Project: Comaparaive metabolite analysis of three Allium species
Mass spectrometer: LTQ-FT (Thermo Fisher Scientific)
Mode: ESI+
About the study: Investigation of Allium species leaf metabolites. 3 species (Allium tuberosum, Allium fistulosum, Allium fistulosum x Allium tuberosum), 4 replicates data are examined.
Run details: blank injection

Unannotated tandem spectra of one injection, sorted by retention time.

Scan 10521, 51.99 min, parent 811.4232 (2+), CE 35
m/z | 1358.6680 | 1223.5730 | 1222.5391 | 1221.5468 | 1166.6947 | 1165.5956 | 1164.5739 | 1066.5347 | 1065.5199 | 995.5181 | 994.4998 | 802.5244 | 801.6866 | 794.1839 | 793.2570 | 788.9222 | 788.1544 | 787.5115 | 737.5109 | 736.6138 | 728.0511 | 727.2889 | 723.6718 | 723.0035 | 722.3909 | 681.0302 | 680.0993 | 672.0061 | 666.5276 | 665.7704 | 626.2694 | 555.2933 | 538.2875 | 456.2421 | 439.1880 | 308.2401
intensity | 14 | 13 | 44 | 46 | 35 | 83 | 152 | 43 | 62 | 19 | 28 | 12 | 89 | 32 | 96 | 49 | 177 | 15 | 118 | 999 | 49 | 18 | 22 | 50 | 70 | 84 | 482 | 14 | 68 | 62 | 12 | 15 | 15 | 26 | 15 | 25

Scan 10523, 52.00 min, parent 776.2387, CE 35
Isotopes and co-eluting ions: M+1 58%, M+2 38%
m/z | 759.0529 | 758.3399 | 757.3929 | 740.6594 | 739.6471 | 732.6219 | 728.9311 | 724.5546 | 719.5439 | 716.5997 | 701.9623 | 645.8315 | 631.5025 | 574.3038 | 557.4312 | 553.3300 | 519.8099 | 518.9055 | 502.7786 | 445.0195 | 429.0588 | 414.9589 | 388.7540 | 370.9701 | 355.1109 | 341.0338 | 324.9968 | 298.8193 | 296.9723 | 284.8461 | 281.0987 | 267.0364 | 265.1939 | 251.0244 | 249.0650 | 223.2766
intensity | 18 | 36 | 60 | 936 | 238 | 17 | 24 | 24 | 21 | 17 | 60 | 24 | 19 | 18 | 14 | 14 | 20 | 155 | 840 | 342 | 488 | 25 | 42 | 393 | 362 | 283 | 87 | 67 | 99 | 14 | 999 | 216 | 71 | 101 | 118 | 27

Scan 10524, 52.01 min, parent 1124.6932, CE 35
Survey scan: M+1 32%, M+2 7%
m/z | 1107.6235 | 1106.6172 | 1105.6245 | 1096.6729 | 1095.6411 | 1067.7155 | 1066.6359 | 1065.6973 | 1038.6660 | 1037.6431 | 995.5634 | 994.6697 | 949.6587 | 948.7175 | 899.5625 | 864.5354 | 863.5731
intensity | 19 | 275 | 132 | 41 | 21 | 73 | 999 | 671 | 30 | 25 | 63 | 51 | 12 | 11 | 17 | 21 | 18

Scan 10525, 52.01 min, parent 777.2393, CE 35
m/z | 761.0782 | 760.4050 | 759.7276 | 758.8006 | 749.3499 | 741.5298 | 740.6728 | 740.0372 | 735.0007 | 731.6354 | 717.5068 | 716.4008 | 702.6020 | 701.6339 | 683.0226 | 645.5693 | 524.0551 | 507.8053 | 504.0312 | 502.8696 | 464.5044 | 445.0837 | 439.4026 | 429.9472 | 429.0745 | 371.9997 | 371.1516 | 356.0773 | 355.0548 | 342.1020 | 341.1035 | 325.0981 | 297.0850 | 282.1847 | 281.1231 | 268.2010
intensity | 299 | 178 | 429 | 647 | 199 | 999 | 724 | 663 | 168 | 191 | 155 | 141 | 633 | 191 | 192 | 314 | 204 | 143 | 788 | 728 | 143 | 436 | 185 | 330 | 548 | 320 | 463 | 242 | 194 | 392 | 531 | 363 | 233 | 511 | 745 | 150

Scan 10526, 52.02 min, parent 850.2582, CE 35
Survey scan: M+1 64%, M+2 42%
m/z | 832.5562 | 831.4341 | 830.4001 | 814.5652 | 813.9408 | 813.1277 | 805.4186 | 803.4127 | 774.7731 | 757.3019 | 747.6119 | 708.6316 | 621.3723 | 606.4006 | 596.7540 | 592.8941 | 576.6301 | 561.0352 | 553.3797 | 548.1956 | 502.8457 | 474.9998 | 445.1750 | 430.1176 | 429.1252 | 428.5236 | 370.9516 | 355.1690 | 341.0397 | 327.0779 | 324.9724 | 297.0430 | 280.9945 | 267.0200 | 265.2116 | 251.0732
intensity | 46 | 371 | 450 | 629 | 157 | 84 | 47 | 52 | 33 | 40 | 23 | 32 | 23 | 30 | 24 | 37 | 76 | 36 | 92 | 41 | 246 | 34 | 178 | 23 | 200 | 25 | 221 | 999 | 137 | 35 | 130 | 105 | 312 | 115 | 29 | 79

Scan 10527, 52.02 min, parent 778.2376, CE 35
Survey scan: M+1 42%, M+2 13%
m/z | 761.4454 | 760.5561 | 759.3846 | 750.3392 | 747.5025 | 746.2858 | 744.5484 | 742.8409 | 742.1700 | 733.6901 | 731.3829 | 725.5010 | 688.5331 | 679.5223 | 673.4792 | 656.2832 | 637.0550 | 629.1747 | 616.5809 | 611.0723 | 579.2286 | 555.0927 | 527.3701 | 521.1375 | 512.1777 | 504.8672 | 447.3972 | 429.0486 | 397.9142 | 371.8622 | 357.0285 | 356.0356 | 355.0632 | 343.1378 | 283.2715 | 265.2398
intensity | 476 | 484 | 993 | 250 | 158 | 602 | 140 | 292 | 863 | 262 | 346 | 205 | 187 | 181 | 162 | 174 | 152 | 217 | 309 | 143 | 142 | 323 | 144 | 309 | 170 | 999 | 141 | 151 | 264 | 491 | 335 | 398 | 151 | 172 | 148 | 306

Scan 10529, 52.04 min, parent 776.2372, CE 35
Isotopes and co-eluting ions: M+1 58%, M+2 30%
m/z | 759.3721 | 758.3602 | 757.5396 | 753.5988 | 740.8854 | 740.2336 | 739.3236 | 731.3136 | 730.5114 | 729.7559 | 713.6268 | 702.3929 | 701.7205 | 694.0164 | 576.9734 | 553.7027 | 518.7200 | 503.0416 | 502.4310 | 444.8889 | 428.9941 | 414.8634 | 388.6866 | 370.9719 | 358.8335 | 355.1166 | 341.0429 | 325.0273 | 298.8101 | 297.1598 | 281.1400 | 267.0952 | 265.0554 | 251.0272 | 249.0285 | 223.1702
intensity | 36 | 41 | 101 | 25 | 413 | 865 | 83 | 30 | 25 | 32 | 25 | 24 | 25 | 39 | 22 | 29 | 230 | 782 | 106 | 429 | 490 | 49 | 42 | 606 | 21 | 377 | 325 | 68 | 40 | 95 | 999 | 184 | 51 | 103 | 91 | 40

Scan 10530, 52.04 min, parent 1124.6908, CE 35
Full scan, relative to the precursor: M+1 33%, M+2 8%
m/z | 1107.6805 | 1106.6320 | 1105.5811 | 1096.6958 | 1095.9832 | 1067.6836 | 1066.5825 | 1065.5415 | 1062.7943 | 1038.7072 | 1037.7214 | 995.5844 | 994.4740 | 949.6221 | 899.4843 | 864.4847 | 863.5283
intensity | 24 | 271 | 65 | 37 | 11 | 69 | 999 | 337 | 19 | 45 | 16 | 69 | 34 | 14 | 16 | 17 | 17

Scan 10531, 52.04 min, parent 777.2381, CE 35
m/z | 759.5511 | 758.6711 | 749.3168 | 741.4892 | 740.4623 | 739.4895 | 715.7542 | 703.6702 | 703.0092 | 679.6022 | 648.2221 | 645.7368 | 637.9318 | 627.8870 | 605.1985 | 581.6514 | 575.3337 | 574.3678 | 564.1052 | 557.3664 | 518.7074 | 516.2242 | 503.9218 | 502.8293 | 482.1011 | 445.9247 | 445.0602 | 429.8069 | 429.0046 | 378.2733 | 372.1541 | 370.9144 | 355.2593 | 341.2941 | 282.0047 | 281.2141
intensity | 417 | 404 | 122 | 999 | 348 | 150 | 79 | 126 | 106 | 92 | 77 | 110 | 144 | 138 | 114 | 111 | 89 | 106 | 98 | 80 | 160 | 96 | 429 | 230 | 79 | 151 | 390 | 95 | 189 | 82 | 80 | 122 | 180 | 197 | 154 | 342

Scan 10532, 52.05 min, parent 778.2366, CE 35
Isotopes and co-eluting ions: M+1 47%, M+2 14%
m/z | 769.1501 | 763.6082 | 761.3204 | 760.5468 | 759.5638 | 758.1229 | 749.4308 | 743.4859 | 742.5015 | 741.3865 | 736.2427 | 732.1847 | 731.5308 | 729.1326 | 720.9908 | 719.3580 | 703.1884 | 690.4620 | 680.4836 | 642.9680 | 627.5102 | 599.4519 | 555.3204 | 553.2980 | 543.6075 | 538.6397 | 504.7494 | 504.0309 | 442.7188 | 441.1511 | 373.4222 | 371.0629 | 327.1803 | 305.1805 | 297.8867 | 282.0332
intensity | 114 | 132 | 229 | 648 | 717 | 110 | 129 | 122 | 999 | 276 | 180 | 281 | 138 | 214 | 129 | 359 | 465 | 142 | 112 | 216 | 139 | 119 | 295 | 297 | 207 | 155 | 216 | 187 | 123 | 226 | 112 | 165 | 124 | 144 | 137 | 440

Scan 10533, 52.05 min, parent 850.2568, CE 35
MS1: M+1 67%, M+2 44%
m/z | 832.8127 | 832.0211 | 831.3198 | 830.3221 | 814.6351 | 813.3373 | 804.5226 | 803.7562 | 723.3731 | 679.4144 | 652.9084 | 576.6623 | 563.0400 | 561.3465 | 554.1903 | 553.4146 | 518.8793 | 503.1540 | 502.5103 | 444.8693 | 439.8833 | 429.0822 | 415.0097 | 412.2069 | 370.9048 | 355.1533 | 341.0446 | 327.0874 | 325.1166 | 297.1003 | 295.2091 | 281.0263 | 267.0211 | 265.1764 | 250.9111 | 249.0480
intensity | 91 | 133 | 561 | 329 | 800 | 136 | 25 | 47 | 23 | 32 | 33 | 86 | 39 | 99 | 30 | 38 | 64 | 136 | 65 | 279 | 26 | 226 | 32 | 42 | 301 | 999 | 142 | 24 | 99 | 68 | 33 | 350 | 173 | 33 | 62 | 23

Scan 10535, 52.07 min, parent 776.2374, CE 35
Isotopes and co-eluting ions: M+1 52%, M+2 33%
m/z | 759.3349 | 758.5955 | 757.6513 | 740.6707 | 740.0301 | 739.3305 | 736.0388 | 729.3034 | 725.0561 | 718.0449 | 714.3985 | 702.4680 | 701.6896 | 645.4561 | 631.9662 | 608.4014 | 562.7881 | 521.2378 | 518.7732 | 503.0292 | 502.3412 | 444.9428 | 429.0525 | 415.0751 | 370.9368 | 355.1385 | 341.0810 | 325.0487 | 298.2600 | 297.0731 | 281.1591 | 266.9408 | 265.2246 | 251.0033 | 248.9395 | 223.1261
intensity | 86 | 111 | 122 | 999 | 263 | 205 | 31 | 38 | 42 | 58 | 34 | 93 | 48 | 45 | 39 | 46 | 51 | 64 | 350 | 635 | 95 | 287 | 539 | 68 | 457 | 315 | 242 | 65 | 41 | 62 | 926 | 256 | 44 | 78 | 110 | 36

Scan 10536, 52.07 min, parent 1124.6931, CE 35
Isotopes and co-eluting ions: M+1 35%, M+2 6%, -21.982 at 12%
m/z | 1107.6632 | 1106.6429 | 1105.6682 | 1096.6885 | 1095.6843 | 1067.6606 | 1066.6453 | 1065.6705 | 1062.6682 | 1038.6296 | 1037.6841 | 995.6460 | 994.6917 | 898.4883 | 864.5355 | 863.5095
intensity | 18 | 253 | 131 | 32 | 20 | 58 | 999 | 582 | 17 | 36 | 23 | 64 | 51 | 17 | 24 | 14

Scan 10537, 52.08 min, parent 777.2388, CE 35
m/z | 759.3187 | 758.4298 | 742.1494 | 741.4697 | 740.5499 | 739.6185 | 725.3655 | 713.6581 | 702.8393 | 519.9144 | 519.2679 | 518.6232 | 504.0018 | 502.8842 | 445.9666 | 445.0523 | 444.3334 | 429.9824 | 428.9841 | 372.0778 | 371.0367 | 356.1204 | 354.9994 | 342.0934 | 341.1211 | 326.9718 | 326.1075 | 297.0076 | 282.0614 | 281.0694 | 267.1114 | 265.0972 | 252.0456 | 251.0629 | 249.0473 | 222.9414
intensity | 73 | 85 | 84 | 920 | 962 | 98 | 60 | 66 | 69 | 104 | 54 | 107 | 456 | 383 | 107 | 315 | 47 | 304 | 303 | 140 | 294 | 180 | 256 | 65 | 169 | 44 | 56 | 119 | 246 | 999 | 153 | 92 | 45 | 69 | 71 | 44

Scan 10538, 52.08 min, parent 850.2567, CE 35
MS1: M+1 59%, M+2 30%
m/z | 833.2499 | 832.4473 | 831.4350 | 830.4396 | 814.8729 | 814.2353 | 813.2396 | 803.3132 | 757.4077 | 702.3328 | 690.0965 | 651.1002 | 624.7090 | 622.2095 | 621.4484 | 606.5201 | 592.4238 | 589.3738 | 576.6127 | 561.6033 | 553.6306 | 528.4519 | 518.8260 | 502.8685 | 444.9013 | 429.0365 | 414.9554 | 370.9539 | 355.1441 | 341.1369 | 325.0155 | 296.8839 | 281.0302 | 267.1071 | 250.9904 | 249.1773
intensity | 23 | 93 | 287 | 718 | 256 | 337 | 81 | 78 | 29 | 26 | 27 | 23 | 24 | 36 | 25 | 35 | 24 | 37 | 52 | 23 | 30 | 27 | 47 | 234 | 169 | 212 | 49 | 155 | 999 | 256 | 110 | 35 | 281 | 177 | 38 | 42

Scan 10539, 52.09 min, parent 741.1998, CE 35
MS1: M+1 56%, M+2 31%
m/z | 725.3447 | 724.2123 | 723.3871 | 722.3385 | 703.7618 | 697.5172 | 695.6584 | 694.6528 | 693.3712 | 681.2191 | 680.3261 | 663.1523 | 656.2769 | 653.1700 | 649.5556 | 648.9089 | 648.0980 | 641.6898 | 626.8959 | 620.7617 | 596.8596 | 593.1725 | 592.3013 | 574.2426 | 553.3321 | 524.4318 | 519.3956 | 518.2097 | 503.3433 | 500.2787 | 489.4191 | 485.4794 | 467.7663 | 436.1581 | 353.2300 | 337.4060
intensity | 445 | 206 | 999 | 970 | 151 | 142 | 915 | 146 | 158 | 337 | 184 | 188 | 135 | 176 | 287 | 260 | 464 | 281 | 175 | 128 | 150 | 180 | 160 | 426 | 182 | 206 | 194 | 333 | 145 | 178 | 158 | 126 | 236 | 121 | 233 | 265

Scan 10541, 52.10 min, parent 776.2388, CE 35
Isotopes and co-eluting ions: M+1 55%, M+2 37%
m/z | 758.3031 | 757.5424 | 740.6299 | 739.5107 | 724.2047 | 702.3113 | 693.4818 | 688.5028 | 645.7170 | 599.1218 | 576.5674 | 563.0347 | 548.1752 | 518.7550 | 503.0546 | 502.3142 | 444.9383 | 429.0267 | 415.1232 | 389.0294 | 388.3288 | 371.0165 | 358.8345 | 355.0613 | 341.0753 | 326.9346 | 325.0027 | 307.9936 | 297.0117 | 284.7805 | 281.0677 | 267.0520 | 265.0556 | 251.1376 | 249.0657 | 223.0725
intensity | 32 | 61 | 999 | 182 | 37 | 38 | 20 | 18 | 19 | 17 | 18 | 17 | 20 | 128 | 656 | 130 | 368 | 486 | 61 | 27 | 54 | 500 | 26 | 385 | 360 | 30 | 103 | 20 | 127 | 29 | 814 | 160 | 69 | 106 | 116 | 48

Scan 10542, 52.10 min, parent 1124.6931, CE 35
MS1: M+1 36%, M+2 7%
m/z | 1107.7458 | 1106.6250 | 1105.6206 | 1096.7197 | 1095.5438 | 1067.6638 | 1066.6305 | 1065.6390 | 1062.7609 | 1038.6290 | 1037.6338 | 995.5747 | 994.5547 | 949.6937 | 899.5627 | 864.5411 | 863.5254
intensity | 15 | 237 | 123 | 39 | 16 | 60 | 999 | 542 | 16 | 46 | 22 | 64 | 44 | 11 | 11 | 20 | 15

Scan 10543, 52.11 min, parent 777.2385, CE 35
m/z | 760.3004 | 759.4622 | 758.5864 | 754.0483 | 746.9134 | 741.5113 | 740.5884 | 733.2676 | 731.4262 | 730.5742 | 717.4305 | 713.8107 | 677.8641 | 645.9752 | 555.4174 | 548.5655 | 547.7812 | 535.9513 | 519.2156 | 518.5070 | 503.9705 | 502.8506 | 445.9454 | 445.0927 | 430.2252 | 429.0322 | 372.0631 | 371.1118 | 355.1167 | 342.1421 | 341.1874 | 282.0959 | 281.0537 | 266.8609 | 251.1433 | 249.0154
intensity | 134 | 138 | 507 | 85 | 87 | 811 | 999 | 86 | 151 | 121 | 86 | 100 | 81 | 139 | 150 | 219 | 99 | 81 | 206 | 92 | 410 | 701 | 203 | 393 | 207 | 267 | 299 | 459 | 300 | 137 | 262 | 228 | 726 | 106 | 284 | 83

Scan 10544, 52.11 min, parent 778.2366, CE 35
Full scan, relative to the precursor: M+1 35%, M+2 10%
m/z | 760.7237 | 759.5670 | 746.3743 | 743.0607 | 742.4274 | 740.4724 | 735.5666 | 734.4719 | 733.6800 | 731.4256 | 723.4312 | 718.0634 | 695.1415 | 691.5683 | 687.3571 | 679.0711 | 676.6451 | 651.2082 | 638.6341 | 631.5134 | 628.1129 | 553.5078 | 542.1953 | 535.3128 | 526.8809 | 515.9173 | 504.7972 | 503.7545 | 502.9525 | 467.3657 | 447.0455 | 431.2313 | 357.2045 | 354.9014 | 296.9488 | 281.0065
intensity | 558 | 999 | 272 | 219 | 917 | 342 | 102 | 98 | 158 | 159 | 190 | 113 | 125 | 260 | 112 | 159 | 125 | 147 | 109 | 324 | 123 | 480 | 106 | 98 | 100 | 128 | 188 | 128 | 263 | 117 | 181 | 111 | 98 | 177 | 159 | 507

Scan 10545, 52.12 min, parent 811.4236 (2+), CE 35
m/z | 1359.6936 | 1223.6820 | 1222.5942 | 1221.6143 | 1166.7764 | 1165.6577 | 1164.5190 | 1136.6333 | 1066.4922 | 1065.4128 | 995.5521 | 994.4312 | 802.0284 | 801.4059 | 794.2211 | 793.1679 | 789.0443 | 788.0928 | 780.5594 | 737.4625 | 736.5642 | 728.5965 | 727.7222 | 723.1076 | 722.3606 | 681.0661 | 680.0996 | 671.9141 | 671.0720 | 666.9219 | 666.0622 | 626.3588 | 538.3069 | 456.2402 | 439.1965 | 308.2368
intensity | 13 | 19 | 48 | 74 | 19 | 95 | 168 | 17 | 38 | 62 | 17 | 41 | 61 | 40 | 32 | 83 | 47 | 204 | 19 | 203 | 999 | 28 | 29 | 91 | 86 | 72 | 535 | 15 | 18 | 23 | 141 | 14 | 16 | 24 | 18 | 23

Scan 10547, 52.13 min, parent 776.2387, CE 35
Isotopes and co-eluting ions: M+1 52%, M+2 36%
m/z | 758.5246 | 757.7188 | 743.4161 | 740.5654 | 739.6918 | 732.9305 | 731.9782 | 724.0915 | 704.1819 | 702.3374 | 626.5876 | 562.9898 | 557.3572 | 521.6454 | 518.7977 | 503.0284 | 502.4009 | 444.9278 | 429.1093 | 415.0129 | 370.8894 | 358.7858 | 355.1530 | 341.0345 | 327.0952 | 325.0566 | 323.2452 | 296.9639 | 285.1087 | 281.0863 | 269.0564 | 266.9858 | 265.2065 | 251.1009 | 249.0805 | 223.0892
intensity | 44 | 37 | 16 | 999 | 134 | 16 | 15 | 19 | 17 | 42 | 14 | 15 | 13 | 14 | 234 | 635 | 144 | 428 | 473 | 43 | 448 | 26 | 337 | 309 | 53 | 100 | 16 | 111 | 12 | 879 | 22 | 149 | 77 | 61 | 84 | 27

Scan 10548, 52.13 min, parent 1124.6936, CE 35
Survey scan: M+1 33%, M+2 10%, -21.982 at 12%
m/z | 1107.6995 | 1106.7120 | 1105.6370 | 1096.6261 | 1095.6812 | 1067.6246 | 1066.6879 | 1065.8492 | 1062.7522 | 1038.7413 | 1037.9456 | 995.6044 | 994.5226 | 949.6051 | 899.5834 | 882.4816 | 864.4468 | 863.4030
intensity | 21 | 309 | 71 | 48 | 12 | 94 | 999 | 509 | 18 | 38 | 13 | 71 | 33 | 12 | 14 | 11 | 20 | 16

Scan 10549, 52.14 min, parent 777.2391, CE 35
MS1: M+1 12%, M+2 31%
m/z | 761.6248 | 759.3610 | 758.3340 | 741.6912 | 740.5702 | 739.7153 | 519.9927 | 518.8972 | 503.8242 | 502.8422 | 445.8859 | 444.8901 | 430.0166 | 428.8925 | 416.0527 | 371.9198 | 370.9152 | 358.9050 | 356.0583 | 355.0754 | 342.0847 | 341.1365 | 325.9111 | 325.0471 | 298.9392 | 298.1122 | 296.9661 | 282.7064 | 282.0691 | 281.1050 | 268.0425 | 266.9750 | 265.0573 | 250.8755 | 249.0916 | 222.9731
intensity | 33 | 74 | 53 | 545 | 999 | 183 | 59 | 155 | 352 | 492 | 145 | 255 | 158 | 350 | 26 | 122 | 315 | 51 | 82 | 197 | 85 | 258 | 28 | 56 | 34 | 84 | 88 | 23 | 201 | 621 | 54 | 103 | 66 | 32 | 76 | 23

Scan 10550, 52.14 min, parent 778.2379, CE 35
m/z | 763.4055 | 760.5556 | 759.5870 | 750.6749 | 748.3189 | 745.9615 | 742.3912 | 741.5128 | 735.5503 | 731.8251 | 720.8552 | 718.6370 | 691.8060 | 677.2563 | 639.6102 | 636.6334 | 620.9640 | 612.1019 | 610.9068 | 594.2109 | 573.7198 | 567.4982 | 562.8187 | 538.4695 | 521.2853 | 479.4792 | 465.3962 | 449.1483 | 429.1119 | 401.0793 | 373.2890 | 370.9043 | 369.3976 | 347.3077 | 342.2324 | 280.9912
intensity | 127 | 833 | 999 | 129 | 135 | 233 | 117 | 213 | 107 | 265 | 360 | 146 | 108 | 185 | 135 | 107 | 124 | 229 | 149 | 217 | 137 | 97 | 94 | 235 | 96 | 135 | 202 | 118 | 105 | 120 | 161 | 250 | 100 | 137 | 189 | 461

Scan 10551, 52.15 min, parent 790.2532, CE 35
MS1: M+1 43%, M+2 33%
m/z | 772.5583 | 771.5384 | 743.2504 | 740.3174 | 518.7905 | 502.8697 | 502.1931 | 444.8771 | 429.0442 | 415.0591 | 371.0469 | 355.0226 | 341.0639 | 326.9402 | 325.0495 | 298.8398 | 298.0898 | 297.0313 | 296.3701 | 284.9471 | 281.1049 | 269.1207 | 266.9946 | 265.1460 | 251.0140 | 249.0706 | 223.0500
intensity | 40 | 38 | 14 | 141 | 89 | 421 | 19 | 349 | 411 | 62 | 446 | 457 | 393 | 55 | 162 | 58 | 10 | 114 | 22 | 24 | 999 | 19 | 292 | 88 | 97 | 97 | 32

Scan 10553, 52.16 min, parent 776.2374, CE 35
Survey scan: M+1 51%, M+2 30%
m/z | 759.6251 | 758.6188 | 757.4815 | 752.8360 | 744.5036 | 743.4235 | 740.5544 | 739.6425 | 731.1633 | 729.7713 | 728.1137 | 724.4914 | 701.9304 | 645.4116 | 640.8226 | 636.6488 | 625.3475 | 553.4912 | 518.7897 | 502.7943 | 445.0726 | 444.3309 | 429.0450 | 414.9624 | 388.7233 | 381.3388 | 371.0627 | 358.8452 | 355.1110 | 341.1325 | 327.0276 | 298.6718 | 297.0072 | 281.0551 | 267.0977 | 251.1251
intensity | 71 | 374 | 213 | 60 | 66 | 60 | 995 | 361 | 55 | 72 | 67 | 63 | 165 | 64 | 56 | 57 | 57 | 138 | 143 | 999 | 351 | 60 | 284 | 70 | 57 | 54 | 573 | 58 | 310 | 179 | 54 | 66 | 99 | 919 | 225 | 67

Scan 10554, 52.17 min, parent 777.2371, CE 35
m/z | 761.6296 | 759.4332 | 758.5709 | 744.9874 | 741.3658 | 740.7010 | 740.0413 | 736.4719 | 717.6892 | 715.3618 | 702.8120 | 702.0687 | 685.4911 | 646.1368 | 645.3768 | 604.5233 | 588.1098 | 554.9763 | 553.7369 | 519.2990 | 504.0488 | 502.8068 | 499.0870 | 490.4334 | 445.0182 | 429.9993 | 429.1010 | 371.9319 | 370.9412 | 355.9220 | 355.0856 | 341.9035 | 340.9572 | 325.1068 | 282.1556 | 281.0233
intensity | 172 | 722 | 765 | 224 | 999 | 745 | 690 | 183 | 264 | 223 | 414 | 213 | 334 | 150 | 132 | 146 | 168 | 400 | 295 | 132 | 214 | 559 | 158 | 145 | 357 | 270 | 704 | 273 | 522 | 322 | 394 | 272 | 258 | 224 | 337 | 394

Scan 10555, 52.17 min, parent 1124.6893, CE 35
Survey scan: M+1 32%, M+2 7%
m/z | 1107.7637 | 1106.7007 | 1105.6638 | 1096.7012 | 1095.6830 | 1067.6138 | 1066.6411 | 1065.7633 | 1062.7903 | 1038.6790 | 1037.7717 | 995.6047 | 994.5347 | 949.5771 | 899.5336 | 864.4962 | 863.4843
intensity | 17 | 262 | 86 | 29 | 10 | 76 | 999 | 490 | 14 | 34 | 13 | 72 | 31 | 11 | 16 | 22 | 16

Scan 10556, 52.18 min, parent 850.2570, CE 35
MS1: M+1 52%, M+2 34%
m/z | 832.6290 | 831.4831 | 830.3746 | 814.5662 | 813.6359 | 811.6375 | 808.2548 | 803.4421 | 690.1518 | 652.9786 | 620.6975 | 578.8733 | 576.5940 | 563.0457 | 561.3462 | 553.3613 | 518.8773 | 502.8154 | 502.1154 | 475.0066 | 444.9271 | 428.9930 | 415.0369 | 401.3178 | 370.9998 | 370.3648 | 355.1669 | 342.1696 | 341.1059 | 325.1620 | 297.0637 | 281.0327 | 267.1200 | 265.1798 | 251.0514 | 249.0505
intensity | 64 | 433 | 484 | 613 | 212 | 28 | 23 | 25 | 23 | 24 | 27 | 41 | 150 | 40 | 40 | 54 | 79 | 132 | 40 | 33 | 183 | 264 | 24 | 26 | 239 | 29 | 999 | 23 | 154 | 71 | 31 | 300 | 202 | 32 | 36 | 48
